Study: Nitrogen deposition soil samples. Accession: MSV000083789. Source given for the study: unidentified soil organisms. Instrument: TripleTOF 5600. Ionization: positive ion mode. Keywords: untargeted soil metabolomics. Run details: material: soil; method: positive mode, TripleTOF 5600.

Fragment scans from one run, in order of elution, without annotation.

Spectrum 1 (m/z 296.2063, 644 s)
strong (>30%): 45.0363 73.0298 89.0619 133.0864 145.1248 251.1929
medium (5-30%): 57.0746 73.0642 83.0877 95.0883 101.0955 151.0967 177.1175 189.1506 195.1250 251.1697
weak (<5%): 55.0545 95.0841

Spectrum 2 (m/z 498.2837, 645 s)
strong (>30%): 87.0470 133.0662 147.0836 181.0862 481.3573
medium (5-30%): 85.1024 89.0618 115.0772 252.2704 413.1863 480.4759

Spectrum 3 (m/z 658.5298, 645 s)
strong (>30%): 358.3142 359.3211 640.5639 640.5905
medium (5-30%): 105.0708 117.0790 259.2035 337.2719 375.3365 376.3471 384.3254 385.3346 386.3239 386.3516 401.3456 402.3550 402.3749 495.4203 551.4503 623.5071 641.5552 641.6075

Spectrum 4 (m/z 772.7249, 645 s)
strong (>30%): 695.6445 713.6353 713.6664 735.6146
medium (5-30%): 88.1149 105.0680 311.2890 384.3239 386.3405 403.3689 403.3944 412.3419 429.3768 665.5716 685.6086 695.6062 701.6113 735.6512 737.5919 772.7303

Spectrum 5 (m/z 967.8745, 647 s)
strong (>30%): 665.6008 667.6138 967.8837
medium (5-30%): 384.3243 386.3466 401.3497 401.3725 683.5963 949.8353 949.8589 949.9045
weak (<5%): 355.2971 403.3628 403.3782 666.6004

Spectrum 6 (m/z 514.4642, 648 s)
strong (>30%): 413.3730
medium (5-30%): 71.0886 89.0601 97.0647 102.0934 102.1311 215.2103 241.2141 271.2838 413.3934 413.4132 478.5052 496.4620 496.4886 497.3662 514.4686

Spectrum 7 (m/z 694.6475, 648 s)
strong (>30%): 413.3729 676.6616
medium (5-30%): 384.3951 413.2749 413.4096 423.2957 649.6848 676.6968
weak (<5%): 121.1045

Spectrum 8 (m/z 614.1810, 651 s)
strong (>30%): 357.0683 359.0670 614.1797
medium (5-30%): 73.0470 147.0644 221.0830 222.0833 223.0798 224.0838 267.0019 268.0009 268.9927 270.9893 282.0502 283.0484 285.0516 355.0758 356.0754 358.0684 402.9819 403.9818 404.9712

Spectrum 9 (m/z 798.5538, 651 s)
strong (>30%): 136.1114 663.4454
medium (5-30%): 91.0554 495.2520 551.3319 607.4041 663.4979 664.4501 798.5573
weak (<5%): 495.2720

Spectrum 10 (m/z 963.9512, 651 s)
strong (>30%): 645.6262 945.8866
medium (5-30%): 381.3828 663.6392 927.8822

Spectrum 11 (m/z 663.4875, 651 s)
strong (>30%): 439.2022 495.2631 551.3248 607.3875
medium (5-30%): 327.0769 383.1397

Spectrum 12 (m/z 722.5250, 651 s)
strong (>30%): 495.2655 551.3277 607.3881 663.4552 722.5244
medium (5-30%): 383.1437 439.2032
weak (<5%): 60.0830 327.0840

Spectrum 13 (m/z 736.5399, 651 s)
strong (>30%): 74.0978 495.2769 736.5477
medium (5-30%): 383.1472 439.2020 551.3256 551.3478 607.4008 663.4417 663.4727
weak (<5%): 607.3680

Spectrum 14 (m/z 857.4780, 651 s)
strong (>30%): 195.0357
medium (5-30%): 116.9686 686.4478
weak (<5%): 687.4222 857.4715

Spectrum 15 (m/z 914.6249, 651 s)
strong (>30%): 663.4506
medium (5-30%): 207.1575 235.1521 252.1838 551.3221 551.3417 607.3799 607.4094 680.4882 914.6375
weak (<5%): 495.2671

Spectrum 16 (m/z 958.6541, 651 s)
strong (>30%): 251.1845 296.2069 663.4511
medium (5-30%): 279.1799 551.3140 551.3342 607.4016 663.4950
weak (<5%): 495.2572 680.4464

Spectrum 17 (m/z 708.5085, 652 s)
strong (>30%): 495.2646 551.3281 607.3899 663.4499 708.5085
medium (5-30%): 439.2039 686.4303
weak (<5%): 383.1422

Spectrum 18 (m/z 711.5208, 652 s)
strong (>30%): 439.2008 495.2659 551.3297
medium (5-30%): 383.1319 383.1549 496.2698 498.2676 553.3159 554.3377 607.3807 607.4096 609.3904 663.4361 666.4478 666.4716 708.5734 708.6122 711.5193
weak (<5%): 327.0669 610.4041 665.4760 670.4526

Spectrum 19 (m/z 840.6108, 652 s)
strong (>30%): 178.1583 495.2640 551.3207 607.3778 607.4001 663.4561 678.5936 840.6008
medium (5-30%): 87.0785 100.1091 116.1112 177.1432 178.1052 495.2930 660.5839 660.6095 663.4246
weak (<5%): 769.5883

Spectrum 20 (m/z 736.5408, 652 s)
strong (>30%): 74.0982 685.4380 736.5450
medium (5-30%): 663.4423 686.4286
weak (<5%): 551.3201 607.4071

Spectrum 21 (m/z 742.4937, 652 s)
strong (>30%): 80.0511 607.3879 663.4521 742.4946
medium (5-30%): 439.2007 495.2657 551.3286

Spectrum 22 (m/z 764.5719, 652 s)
strong (>30%): 102.1282 495.2647 663.4515 764.5649
medium (5-30%): 439.2028 551.3280 607.3882
weak (<5%): 80.0521

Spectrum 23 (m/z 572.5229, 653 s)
strong (>30%): 282.2761 554.5081 572.5178
medium (5-30%): 264.2657 265.2481 300.2857 536.4957
weak (<5%): 270.2789 518.4955

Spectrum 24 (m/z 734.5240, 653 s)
strong (>30%): 72.0830 414.3855 681.6094 734.5342
medium (5-30%): 89.0592 401.3510 417.3476 572.5384 663.4681 695.6439 717.3399
weak (<5%): 414.3622

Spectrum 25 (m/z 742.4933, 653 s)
strong (>30%): 80.0511 607.3884 663.4523 742.4938
medium (5-30%): 439.2034 495.2656 551.3284

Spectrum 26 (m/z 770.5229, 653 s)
strong (>30%): 108.0810 439.1988 495.2611 551.3352 685.4300
medium (5-30%): 80.0513 383.1344 551.3139 601.5110 607.3865 607.4215 663.4669
weak (<5%): 106.0866

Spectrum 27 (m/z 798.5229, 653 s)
strong (>30%): 136.1131 663.4552
medium (5-30%): 91.0558 495.2632 551.3336 607.3873 607.4024
weak (<5%): 383.1471

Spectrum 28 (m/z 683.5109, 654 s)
strong (>30%): 610.3997 666.4622
medium (5-30%): 441.2101 442.2180 496.2708 497.2705 498.2768 553.3382 554.3367 609.3991 647.6432 665.5986
weak (<5%): 384.3299

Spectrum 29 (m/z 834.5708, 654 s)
strong (>30%): 495.2684 607.3922 663.4458
medium (5-30%): 172.1345 439.2069 441.2110 496.2623 497.2659 498.2801 551.3121 551.3364 551.3663 610.4087 654.6104 663.4100 685.4413 686.4402 834.5592
weak (<5%): 172.0960

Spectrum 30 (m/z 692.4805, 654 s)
strong (>30%): 495.2743 551.3297 607.3829 663.4434
medium (5-30%): 184.0700 264.2567 264.2703 269.2468 282.2729 439.1996 551.3526 663.4731 663.4947

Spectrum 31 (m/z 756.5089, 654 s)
strong (>30%): 94.0658 414.3755
medium (5-30%): 105.0715 355.2868 384.3391 414.3535 495.2653 607.3991 663.4061 663.4425 663.4898 695.6576 703.5815 756.5142

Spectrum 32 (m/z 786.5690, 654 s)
strong (>30%): 122.0966 123.1008
medium (5-30%): 124.0959 495.2574 607.3970 663.4409 685.4366 701.4302 786.5782
weak (<5%): 439.2158

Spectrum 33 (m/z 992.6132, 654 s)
strong (>30%): 663.4531
medium (5-30%): 330.1709 551.3271 607.3901 680.4845

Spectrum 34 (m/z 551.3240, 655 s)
strong (>30%): 327.0724 383.1431 439.1954 495.2569 495.2764
medium (5-30%): 57.0686 145.0643 439.2115

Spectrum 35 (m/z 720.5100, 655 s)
strong (>30%): 667.6006 703.6276
medium (5-30%): 299.2600 384.3336 385.3316 386.3346 401.3526 402.3558 403.3606 523.4678 551.3243 663.4614 666.6153 685.6113 685.6329 720.5179

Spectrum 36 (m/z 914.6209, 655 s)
strong (>30%): 663.4520
medium (5-30%): 207.1595 235.1532 252.1789 551.3305 607.3872
weak (<5%): 495.2611 914.6214

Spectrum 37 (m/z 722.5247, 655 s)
strong (>30%): 495.2646 551.3264 607.3878 663.4508 722.5228
medium (5-30%): 60.0830 439.2000

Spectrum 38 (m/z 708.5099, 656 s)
strong (>30%): 495.2642 551.3271 607.3878 663.4507 708.5081
medium (5-30%): 439.2021
weak (<5%): 383.1394

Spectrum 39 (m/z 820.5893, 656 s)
strong (>30%): 158.1541 439.1999 495.2636 551.3303 607.3837 663.4613 686.4395 820.5859
medium (5-30%): 158.0963 158.1203 403.3822 663.4348 667.6059 685.4186 685.6241 708.6031 708.6334 735.6329
weak (<5%): 383.1443 686.4802 725.5853 736.6339

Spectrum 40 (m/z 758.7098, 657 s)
strong (>30%): 414.3755 695.6396 713.6546
medium (5-30%): 384.3249 401.3546 411.4311 431.4051 496.2746 675.6686
weak (<5%): 667.6089

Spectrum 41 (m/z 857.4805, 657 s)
strong (>30%): 195.0358
medium (5-30%): 116.9685 685.4305 686.4279 857.4709

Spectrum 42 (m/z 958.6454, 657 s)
strong (>30%): 251.1844 296.2071 663.4512
medium (5-30%): 195.0367 279.1836 551.3310 607.3707 607.4031 663.4173 958.6501
weak (<5%): 680.4377 680.4783 687.4338

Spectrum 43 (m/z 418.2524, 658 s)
strong (>30%): 46.0674 101.0609 111.0439 129.0539 201.1136 401.2108 401.2228
medium (5-30%): 55.0593 73.0651 83.0493 135.0822 183.1033 191.1053 255.1629 311.1505 329.1559 383.3691 400.3233

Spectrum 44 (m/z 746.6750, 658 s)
strong (>30%): 384.3236 665.5939 701.6135 723.6016
medium (5-30%): 401.3518 683.6047 746.6749

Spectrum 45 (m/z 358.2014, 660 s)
strong (>30%): 46.0697 80.0507
medium (5-30%): 149.0249 149.1301 341.0839
weak (<5%): 165.0651

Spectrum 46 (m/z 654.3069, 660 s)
strong (>30%): 654.3044
medium (5-30%): 105.0688 107.0478 121.0641 133.0659 145.0641 147.0826 159.0822 163.0784 189.0911 308.2589 325.1412 619.4925
weak (<5%): 69.0716 105.0734 115.0584 135.0400 147.0760 171.0878 197.1010 223.0743 619.5329

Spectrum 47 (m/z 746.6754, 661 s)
strong (>30%): 384.3252 401.3516 665.5955 701.6179
medium (5-30%): 285.2416 339.2883 549.4859 683.6077
weak (<5%): 669.6208 746.6731

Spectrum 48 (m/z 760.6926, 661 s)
strong (>30%): 384.3271 401.3527 665.5938 701.6104
medium (5-30%): 683.6027

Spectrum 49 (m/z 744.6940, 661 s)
strong (>30%): 384.3242 667.6110 685.6261
medium (5-30%): 355.3009 386.3404 401.3561 403.3762 665.6047 685.5987 699.6351 744.6974

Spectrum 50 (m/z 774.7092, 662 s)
strong (>30%): 384.3222 665.6027 701.6295 774.7134
medium (5-30%): 74.0973 117.0718 227.2362 285.2468 339.2991 355.2966 367.2982 367.3128 401.3424 401.3579 401.3790 549.4958 563.6017 577.5066 683.6253 693.6210 701.5859 701.6127

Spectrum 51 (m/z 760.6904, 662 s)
strong (>30%): 384.3265 665.5922 701.6132
medium (5-30%): 401.3511 683.6055 760.6880
weak (<5%): 355.2966

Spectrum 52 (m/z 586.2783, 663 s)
strong (>30%): 550.5231 568.5192 569.4244
medium (5-30%): 60.0501 89.0613 107.0480 121.0676 133.0651 133.0870 163.0768 177.1089 195.0364 214.2500 252.2714 268.2750 269.1201 282.2842 296.3062 304.2714 507.4117 532.4974 569.3984

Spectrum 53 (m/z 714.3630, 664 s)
strong (>30%): 386.3467 415.3789 669.6196 696.6168 696.6517
medium (5-30%): 133.0639 145.0629 163.0747 381.3813 381.4005 383.3962 384.3394 385.3276 401.3617 402.3604 403.3615 414.3804 432.4062 678.6088 679.4869 695.6381 697.6661

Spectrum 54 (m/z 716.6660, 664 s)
strong (>30%): 358.3112 384.3282 386.3403 399.3311 401.3560 639.5783 657.6046 667.6168 681.5890 685.6198 699.5953 716.6635
medium (5-30%): 105.0687 375.3330 400.3596 663.5646 663.5823 671.6032 681.5670 681.6183 699.6232 699.6598

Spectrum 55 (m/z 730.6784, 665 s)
strong (>30%): 386.3433 667.6133 685.6291 695.6447 723.5964
medium (5-30%): 384.3241 401.3542 403.3663 414.3633 431.4000 685.5967 694.6323 713.6326 730.6868
weak (<5%): 105.0688 385.3170 713.6567

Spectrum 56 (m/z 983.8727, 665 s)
strong (>30%): 665.5947 983.8710
medium (5-30%): 384.3250 401.3507 683.6047 947.8400 965.8679

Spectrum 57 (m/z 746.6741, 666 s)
strong (>30%): 384.3273 401.3536 665.5962 701.6169 723.5991
medium (5-30%): 669.6158 683.6085 746.6765

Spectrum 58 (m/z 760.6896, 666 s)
strong (>30%): 384.3267 401.3535 665.5959 701.6182
medium (5-30%): 683.6077 760.6956

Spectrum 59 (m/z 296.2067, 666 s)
strong (>30%): 45.0364 73.0310 89.0610 133.0851 145.1209 251.1894
medium (5-30%): 41.0435 57.0714 101.0973 102.1290 177.1157 189.1411 195.1234 205.1086 296.2078

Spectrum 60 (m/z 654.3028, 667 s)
strong (>30%): 654.2961
medium (5-30%): 105.0721 107.0511 133.0641 145.0656 147.0799 159.0782 163.0744 177.0945 189.0908 251.1063 265.1266 267.1081 275.1198 277.1195 281.0505 325.1474 636.5577
weak (<5%): 145.0735 307.1368 325.1676 339.1642
